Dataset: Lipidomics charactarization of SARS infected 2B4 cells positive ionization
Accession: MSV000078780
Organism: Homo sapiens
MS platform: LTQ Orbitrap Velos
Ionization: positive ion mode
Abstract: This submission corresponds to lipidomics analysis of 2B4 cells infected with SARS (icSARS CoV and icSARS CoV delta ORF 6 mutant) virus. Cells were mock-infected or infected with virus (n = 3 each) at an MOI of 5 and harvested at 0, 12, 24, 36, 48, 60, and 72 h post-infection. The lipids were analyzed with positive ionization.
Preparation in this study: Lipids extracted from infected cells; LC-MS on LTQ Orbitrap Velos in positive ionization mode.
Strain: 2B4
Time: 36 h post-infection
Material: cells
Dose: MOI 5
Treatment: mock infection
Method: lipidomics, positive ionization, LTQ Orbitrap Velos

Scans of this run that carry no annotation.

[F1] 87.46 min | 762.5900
[183.994,100.0]
[185.019,36.0]
[186.050,14.0]
[378.289,5.3]
[475.353,4.9]
[476.486,5.3]
[481.201,5.1]
[577.650,37.1]
[622.570,5.1]
[719.486,4.7]

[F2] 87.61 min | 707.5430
[184.104,100.0]
[184.974,16.4]
[581.531,10.3]
[583.535,6.6]
[592.473,7.7]
[595.489,6.2]
[606.469,5.4]
[652.594,6.3]
[689.754,5.7]
[690.653,5.1]

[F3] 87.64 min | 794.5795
[184.105,85.9]
[495.554,21.0]
[521.425,42.2]
[523.479,78.3]
[535.567,22.0]
[537.514,25.5]
[549.583,39.5]
[653.586,100.0]
[735.561,74.4]
[777.721,25.3]

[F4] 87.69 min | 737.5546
[184.055,11.2]
[263.236,100.0]
[475.350,23.9]
[520.483,11.7]
[601.471,11.8]
[606.969,13.2]
[625.595,9.5]
[663.558,29.2]
[677.633,9.6]
[692.423,24.2]

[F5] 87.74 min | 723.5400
[360.246,8.1]
[365.296,13.1]
[473.556,8.2]
[597.448,11.1]
[599.494,100.0]
[663.602,10.2]
[664.606,20.2]
[680.540,10.4]
[705.537,7.8]
[706.539,19.5]

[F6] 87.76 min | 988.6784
[565.015,14.9]
[587.264,14.5]
[605.606,46.7]
[654.775,18.5]
[689.705,100.0]
[763.034,22.5]
[903.369,29.6]
[923.880,22.2]
[953.940,17.9]
[971.909,49.5]

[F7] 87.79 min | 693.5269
[184.086,100.0]
[348.034,22.0]
[364.306,22.6]
[445.365,31.8]
[463.311,45.8]
[588.382,36.4]
[633.546,28.2]
[656.075,26.9]
[675.373,28.8]
[676.521,35.3]

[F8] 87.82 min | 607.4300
[265.308,17.5]
[266.225,13.9]
[267.200,12.4]
[268.315,6.9]
[322.384,4.5]
[495.367,7.9]
[532.588,5.4]
[551.318,100.0]
[552.094,6.1]
[598.696,13.9]

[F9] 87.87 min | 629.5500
[163.096,4.1]
[267.267,8.5]
[271.194,11.9]
[289.185,9.2]
[341.282,100.0]
[342.367,36.8]
[343.315,24.7]
[345.257,23.4]
[611.702,3.1]

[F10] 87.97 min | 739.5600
[155.024,15.2]
[210.990,19.1]
[247.277,28.4]
[265.224,64.7]
[303.276,44.3]
[379.318,20.7]
[401.297,27.2]
[475.382,39.7]
[603.557,100.0]
[604.572,25.8]

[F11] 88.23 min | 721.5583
[184.128,68.8]
[580.677,9.2]
[594.513,12.2]
[595.420,100.0]
[596.289,11.5]
[597.457,27.3]
[606.466,75.9]
[661.566,35.9]
[703.591,16.2]
[704.488,64.2]

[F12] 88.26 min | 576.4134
[163.179,38.7]
[219.250,27.7]
[236.930,29.2]
[265.257,100.0]
[320.231,24.5]
[475.395,75.0]
[541.537,23.2]
[558.479,87.5]
[559.378,75.4]
[567.791,24.2]

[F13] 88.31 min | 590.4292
[265.313,3.9]
[279.008,8.1]
[309.374,4.2]
[317.826,3.5]
[379.329,3.4]
[447.298,11.4]
[529.946,5.2]
[547.571,3.6]
[572.815,28.3]
[573.448,100.0]

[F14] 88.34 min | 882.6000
[286.974,49.0]
[580.684,20.3]
[581.664,25.2]
[599.700,22.7]
[600.855,26.8]
[622.520,100.0]
[623.501,22.0]
[625.523,20.5]
[626.670,25.4]
[795.646,27.3]

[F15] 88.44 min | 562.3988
[163.145,16.2]
[193.151,18.3]
[427.081,10.3]
[444.344,12.3]
[526.681,11.7]
[544.535,100.0]
[545.403,26.8]
[546.275,10.6]
[552.412,24.9]
[554.589,13.2]

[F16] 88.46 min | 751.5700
[277.260,30.6]
[364.334,64.5]
[365.338,100.0]
[390.359,44.3]
[391.281,70.8]
[393.352,27.3]
[627.809,33.4]
[708.539,25.0]
[733.608,40.4]
[734.379,24.3]

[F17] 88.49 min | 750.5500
[359.286,11.0]
[361.300,17.7]
[364.315,100.0]
[365.335,7.8]
[387.319,39.3]
[390.301,65.6]
[392.286,24.0]
[609.600,17.4]
[663.547,5.0]
[732.557,40.3]

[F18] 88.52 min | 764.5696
[184.082,19.5]
[378.380,14.1]
[463.170,25.3]
[519.660,14.1]
[521.439,14.9]
[579.633,23.6]
[613.440,10.0]
[623.543,100.0]
[705.550,21.9]
[747.448,11.4]

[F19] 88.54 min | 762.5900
[183.995,100.0]
[185.073,43.0]
[186.105,8.3]
[458.402,3.3]
[577.592,34.7]
[603.391,4.4]
[621.519,6.3]
[719.589,4.1]

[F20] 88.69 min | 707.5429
[184.034,100.0]
[184.953,23.9]
[422.364,6.6]
[441.364,6.7]
[580.440,11.1]
[581.387,17.1]
[592.459,16.6]
[644.954,4.8]
[651.378,5.4]
[689.659,11.2]

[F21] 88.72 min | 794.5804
[184.044,67.8]
[495.384,22.4]
[521.492,63.6]
[523.494,100.0]
[535.500,21.6]
[537.588,25.0]
[549.615,44.3]
[653.570,99.7]
[735.606,38.0]
[777.728,31.1]

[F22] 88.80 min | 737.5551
[263.213,100.0]
[303.335,7.5]
[319.296,12.8]
[537.360,8.9]
[601.486,24.5]
[652.777,9.6]
[663.564,32.3]
[664.693,9.6]
[719.425,48.6]
[720.427,23.7]

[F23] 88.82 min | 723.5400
[364.205,8.6]
[365.272,15.1]
[408.292,8.3]
[597.169,16.5]
[599.533,100.0]
[608.297,8.6]
[625.606,18.9]
[664.612,21.7]
[705.773,15.4]
[706.561,19.3]

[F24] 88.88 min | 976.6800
[535.300,38.0]
[629.572,100.0]
[689.833,44.0]
[704.135,37.7]
[789.319,45.4]
[840.630,65.1]
[845.576,46.4]
[859.654,90.2]
[891.500,77.7]
[959.785,56.9]

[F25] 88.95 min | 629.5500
[163.149,4.2]
[173.068,3.1]
[267.285,5.0]
[271.207,8.3]
[289.218,7.7]
[341.268,100.0]
[342.284,42.7]
[343.282,24.1]
[345.301,28.3]

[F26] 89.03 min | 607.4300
[137.176,4.7]
[247.238,8.3]
[265.260,11.7]
[266.279,23.2]
[267.307,12.1]
[495.420,10.0]
[532.456,10.4]
[551.346,100.0]
[552.184,4.4]
[598.572,14.5]

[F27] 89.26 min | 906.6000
[287.154,20.9]
[579.580,21.5]
[604.676,22.8]
[605.626,88.6]
[606.546,44.2]
[607.489,31.3]
[624.574,23.9]
[646.586,89.5]
[821.557,100.0]
[889.772,57.3]

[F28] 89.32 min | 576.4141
[133.162,17.5]
[219.279,15.3]
[237.228,21.8]
[265.269,39.3]
[314.334,16.7]
[322.353,25.9]
[475.362,29.4]
[520.492,19.1]
[558.450,41.4]
[559.364,100.0]

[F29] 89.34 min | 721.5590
[184.071,58.3]
[185.044,12.8]
[533.390,9.1]
[595.370,100.0]
[597.569,38.8]
[605.826,14.2]
[606.493,69.9]
[619.452,12.8]
[661.531,41.6]
[704.527,67.7]

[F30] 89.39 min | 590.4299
[247.209,4.2]
[253.177,3.7]
[282.167,4.1]
[429.259,3.8]
[447.339,3.8]
[467.438,5.4]
[475.330,4.7]
[526.092,3.6]
[571.956,8.2]
[573.463,100.0]

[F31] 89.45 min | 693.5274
[173.133,29.2]
[184.053,100.0]
[184.993,36.0]
[270.234,29.3]
[571.665,22.4]
[581.471,24.1]
[656.086,27.9]
[675.642,40.4]
[676.716,30.2]
[685.383,25.4]

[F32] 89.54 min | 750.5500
[359.266,14.9]
[361.297,24.3]
[364.322,100.0]
[365.123,11.3]
[387.320,57.2]
[390.306,79.3]
[392.403,24.6]
[609.554,26.2]
[626.584,9.0]
[732.564,56.2]

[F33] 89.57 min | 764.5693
[184.057,27.7]
[378.266,28.8]
[521.511,25.8]
[564.865,15.5]
[577.458,24.6]
[579.655,24.1]
[623.590,100.0]
[705.456,24.5]
[721.501,16.7]
[746.560,31.0]

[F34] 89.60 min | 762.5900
[184.022,100.0]
[185.075,39.6]
[186.002,9.3]
[378.344,5.0]
[577.520,69.7]
[621.623,5.1]
[699.336,3.9]
[719.599,6.2]
[744.643,10.3]
[745.289,5.0]

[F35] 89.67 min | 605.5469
[137.115,2.9]
[149.103,3.9]
[247.261,10.7]
[265.199,44.2]
[266.212,4.8]
[267.212,17.4]
[321.232,13.2]
[341.285,5.3]
[531.542,7.4]
[605.555,100.0]

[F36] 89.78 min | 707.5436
[184.132,100.0]
[185.144,32.5]
[267.336,5.8]
[451.206,7.0]
[469.256,6.9]
[580.381,7.1]
[581.491,15.0]
[583.729,6.3]
[592.546,8.4]
[689.609,17.7]

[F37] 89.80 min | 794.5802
[183.980,63.4]
[495.496,20.6]
[521.496,50.1]
[523.482,100.0]
[535.456,18.9]
[549.556,31.7]
[551.615,18.6]
[653.498,98.9]
[735.598,40.0]
[794.572,42.8]

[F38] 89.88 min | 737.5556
[185.118,7.5]
[263.289,100.0]
[283.087,7.9]
[475.403,7.5]
[611.483,6.7]
[613.598,7.9]
[663.693,9.6]
[702.698,8.3]
[719.819,23.6]
[720.732,6.9]

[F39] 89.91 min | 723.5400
[249.211,12.3]
[364.356,10.4]
[365.265,7.1]
[577.613,8.2]
[599.612,100.0]
[625.548,15.7]
[664.527,14.4]
[705.953,9.4]
[706.644,15.7]
[714.562,15.0]

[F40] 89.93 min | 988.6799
[629.568,57.0]
[631.592,35.3]
[655.402,16.1]
[687.793,17.3]
[717.876,22.3]
[871.865,16.5]
[903.684,40.9]
[906.562,21.5]
[971.810,14.5]
[988.673,100.0]

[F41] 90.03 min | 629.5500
[175.190,3.0]
[267.256,3.8]
[271.270,10.0]
[289.270,9.8]
[341.279,100.0]
[342.310,37.3]
[343.305,25.8]
[345.274,22.7]
[346.307,3.3]
[395.320,3.7]

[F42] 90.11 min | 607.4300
[247.253,7.5]
[249.228,7.2]
[265.235,24.6]
[267.234,23.3]
[268.280,10.8]
[322.281,7.3]
[323.312,4.6]
[495.267,16.5]
[551.359,100.0]
[598.544,7.0]

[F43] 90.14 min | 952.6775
[605.593,69.6]
[607.640,39.9]
[633.631,52.8]
[651.596,51.1]
[654.349,50.0]
[692.916,63.7]
[816.616,32.3]
[867.704,35.9]
[935.014,39.5]
[935.913,100.0]
